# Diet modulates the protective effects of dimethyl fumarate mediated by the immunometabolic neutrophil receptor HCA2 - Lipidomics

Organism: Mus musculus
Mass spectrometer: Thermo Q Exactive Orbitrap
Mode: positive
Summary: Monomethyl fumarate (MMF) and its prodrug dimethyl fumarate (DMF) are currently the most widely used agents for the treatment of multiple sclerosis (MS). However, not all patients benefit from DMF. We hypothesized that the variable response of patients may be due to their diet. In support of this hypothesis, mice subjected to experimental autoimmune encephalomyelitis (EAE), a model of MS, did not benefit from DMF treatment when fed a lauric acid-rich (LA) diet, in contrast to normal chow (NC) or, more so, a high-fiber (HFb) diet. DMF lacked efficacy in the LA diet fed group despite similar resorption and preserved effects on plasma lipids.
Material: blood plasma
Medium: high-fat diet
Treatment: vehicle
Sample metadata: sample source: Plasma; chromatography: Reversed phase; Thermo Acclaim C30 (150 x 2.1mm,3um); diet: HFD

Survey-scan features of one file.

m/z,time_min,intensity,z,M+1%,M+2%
667.925,2.73,9.6e5,-,-,-
558.292,2.78,7.5e6,1,29,-
811.259,2.78,2.4e6,2,52,-
822.266,2.78,2.1e6,-,-,-
822.015,2.78,1.8e6,2,147,-
914.820,2.78,1.8e6,-,-,-
881.043,2.78,1.4e6,-,-,-
859.283,2.78,1.4e6,-,-,-
837.523,2.78,1.3e6,-,-,-
1111.021,2.78,1.0e6,-,-,-
711.950,2.83,2.9e6,-,-,-
690.439,2.83,2.9e6,-,-,-
833.272,2.83,1.8e6,-,-,-
1066.996,2.83,1.1e6,-,-,-
1016.670,2.87,8.2e6,-,-,-
508.337,2.87,5.1e6,-,-,-
755.975,2.87,3.3e6,-,-,-
690.188,2.87,3.2e6,2,56,-
777.989,2.87,3.1e6,2,109,-
788.996,2.87,2.7e6,2,145,-
688.443,2.87,2.2e6,3,120,-
668.426,2.87,1.9e6,-,-,-
718.129,2.87,1.7e6,-,-,-
1096.683,2.87,1.7e6,-,-,-
844.530,2.87,1.5e6,-,-,-
812.013,2.87,1.5e6,2,158,-
870.794,2.87,1.0e6,-,-,-
807.253,2.87,9.4e5,-,-,-
1042.685,2.92,7.6e6,-,-,-
756.478,2.92,5.6e6,1,38,-
745.220,2.92,5.2e6,2,57,-
712.201,2.92,4.2e6,-,-,-
733.963,2.92,3.7e6,2,134,-
800.253,2.92,3.0e6,2,54,-
673.768,2.92,2.9e6,3,79,-
800.503,2.92,2.8e6,2,66,-
644.418,2.92,2.8e6,3,129,-
723.710,2.92,2.6e6,2,107,-
1016.966,2.92,2.2e6,3,132,-
703.118,2.92,1.6e6,3,127,-
